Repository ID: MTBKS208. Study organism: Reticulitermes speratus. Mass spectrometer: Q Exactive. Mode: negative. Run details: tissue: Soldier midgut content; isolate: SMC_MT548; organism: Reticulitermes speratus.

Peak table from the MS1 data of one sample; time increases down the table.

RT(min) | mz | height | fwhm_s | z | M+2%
21.13 | 410.934 | 1.4e4 | 71 | - | -
21.13 | 409.955 | 1.3e4 | 54 | - | -
21.16 | 680.292 | 2.1e4 | 9 | - | -
21.16 | 305.917 | 1.9e4 | 12 | - | -
21.16 | 329.865 | 1.5e4 | 46 | - | -
21.16 | 296.899 | 1.5e4 | 94 | - | -
21.16 | 323.910 | 1.4e4 | 87 | - | -
21.19 | 706.265 | 2.4e4 | 9 | - | -
21.19 | 758.280 | 1.7e4 | 12 | - | -
21.19 | 562.813 | 1.6e4 | 13 | - | -
21.19 | 353.855 | 1.4e4 | 82 | - | -
21.22 | 694.314 | 2.3e4 | 9 | - | -
21.22 | 618.293 | 2.0e4 | 8 | - | -
21.22 | 485.839 | 1.4e4 | 61 | - | -
21.22 | 348.913 | 1.4e4 | 121 | - | -
21.28 | 325.906 | 2.7e4 | 52 | - | -
21.28 | 520.339 | 2.1e4 | 11 | - | -
21.30 | 292.987 | 1.3e4 | 68 | - | -
21.33 | 666.434 | 1.8e4 | 30 | - | -
21.33 | 357.060 | 1.6e4 | 31 | - | -
21.36 | 437.847 | 1.6e4 | 18 | - | -
21.36 | 266.968 | 1.2e4 | 57 | - | -
21.39 | 295.043 | 1.4e4 | 55 | - | -
21.42 | 426.838 | 1.6e4 | 21 | - | -
21.42 | 657.255 | 1.6e4 | 19 | - | -
21.42 | 387.893 | 1.5e4 | 151 | - | -
21.42 | 290.934 | 1.3e4 | 109 | - | -
21.46 | 442.165 | 1.8e4 | 17 | - | -
21.46 | 496.156 | 1.6e4 | 26 | - | -
21.46 | 521.810 | 1.6e4 | 59 | - | -
21.46 | 467.189 | 1.4e4 | 14 | - | -
21.48 | 236.929 | 2.5e4 | 14 | - | -
21.48 | 376.891 | 1.4e4 | 23 | - | -
21.48 | 348.869 | 1.4e4 | 78 | - | -
21.48 | 402.938 | 1.2e4 | 17 | - | -
21.52 | 340.907 | 1.7e4 | 118 | - | -
21.52 | 457.119 | 1.4e4 | 153 | - | -
21.55 | 524.848 | 2.9e4 | 45 | - | -
21.55 | 237.930 | 1.5e4 | 18 | - | -
21.55 | 368.888 | 1.2e4 | 20 | - | -
21.57 | 330.899 | 1.7e4 | 58 | - | -
21.57 | 496.823 | 1.4e4 | 17 | - | -
21.57 | 378.907 | 1.4e4 | 30 | - | -
21.57 | 434.164 | 1.4e4 | 33 | - | -
21.57 | 358.819 | 1.3e4 | 23 | - | -
21.60 | 343.893 | 1.4e4 | 92 | - | -
21.60 | 453.857 | 1.4e4 | 8 | - | -
21.62 | 313.238 | 1.4e4 | 91 | - | -
21.65 | 468.894 | 1.5e4 | 15 | - | -
21.65 | 254.916 | 1.3e4 | 19 | - | -
21.68 | 490.329 | 2.3e4 | 10 | - | -
21.68 | 533.806 | 1.3e4 | 15 | - | -
21.71 | 325.853 | 1.4e4 | 97 | - | -
21.71 | 322.913 | 1.3e4 | 22 | - | -
21.71 | 451.867 | 1.3e4 | 22 | - | -
21.71 | 377.938 | 1.3e4 | 15 | - | -
21.71 | 374.895 | 1.3e4 | 10 | - | -
21.74 | 484.869 | 2.0e4 | 40 | - | -
21.74 | 432.820 | 1.3e4 | 8 | - | -
21.76 | 433.332 | 1.8e4 | 18 | - | -
21.79 | 469.780 | 1.3e4 | 28 | - | -
21.82 | 488.878 | 1.4e4 | 27 | - | -
21.84 | 514.891 | 1.4e4 | 20 | - | -
21.84 | 459.332 | 1.4e4 | 33 | - | -
21.84 | 447.922 | 1.3e4 | 93 | - | -
21.87 | 411.881 | 1.5e4 | 38 | - | -
21.87 | 271.970 | 1.4e4 | 21 | - | -
21.87 | 349.944 | 1.4e4 | 87 | - | -
21.89 | 437.846 | 1.9e4 | 182 | - | -
21.92 | 426.908 | 2.5e4 | 57 | - | -
21.94 | 306.918 | 1.4e4 | 86 | - | -
21.94 | 657.256 | 1.3e4 | 19 | - | -
21.97 | 230.986 | 1.3e4 | 38 | - | -
22.00 | 616.323 | 2.1e4 | 11 | - | -
22.00 | 424.910 | 1.5e4 | 58 | - | -
22.00 | 406.847 | 1.3e4 | 34 | - | -
22.00 | 434.871 | 1.2e4 | 28 | - | -
22.04 | 346.872 | 1.4e4 | 35 | - | -
22.04 | 468.896 | 1.3e4 | 22 | - | -
22.07 | 416.832 | 1.6e4 | 48 | - | -
22.10 | 338.887 | 1.7e4 | 108 | - | -
22.10 | 445.831 | 1.3e4 | 17 | - | -
22.10 | 384.935 | 1.3e4 | 52 | - | -
22.13 | 442.882 | 2.4e4 | 25 | - | -
22.15 | 453.821 | 1.2e4 | 28 | - | -
22.18 | 410.176 | 2.2e4 | 13 | - | -
22.18 | 493.205 | 1.9e4 | 10 | - | -
22.23 | 435.893 | 1.7e4 | 25 | - | -
22.23 | 520.776 | 1.4e4 | 30 | - | -
22.26 | 434.893 | 2.2e4 | 22 | - | -
22.29 | 353.855 | 1.4e4 | 101 | - | -
22.32 | 1043.334 | 3.0e4 | 11 | - | -
22.32 | 585.819 | 1.5e4 | 86 | - | -
22.32 | 488.878 | 1.5e4 | 14 | - | -
22.32 | 304.958 | 1.4e4 | 80 | - | -
22.32 | 369.921 | 1.2e4 | 38 | - | -
22.34 | 474.834 | 1.9e4 | 89 | - | -
22.34 | 476.880 | 1.5e4 | 15 | - | -
22.34 | 492.805 | 1.4e4 | 46 | - | -
22.34 | 371.849 | 1.4e4 | 67 | - | -
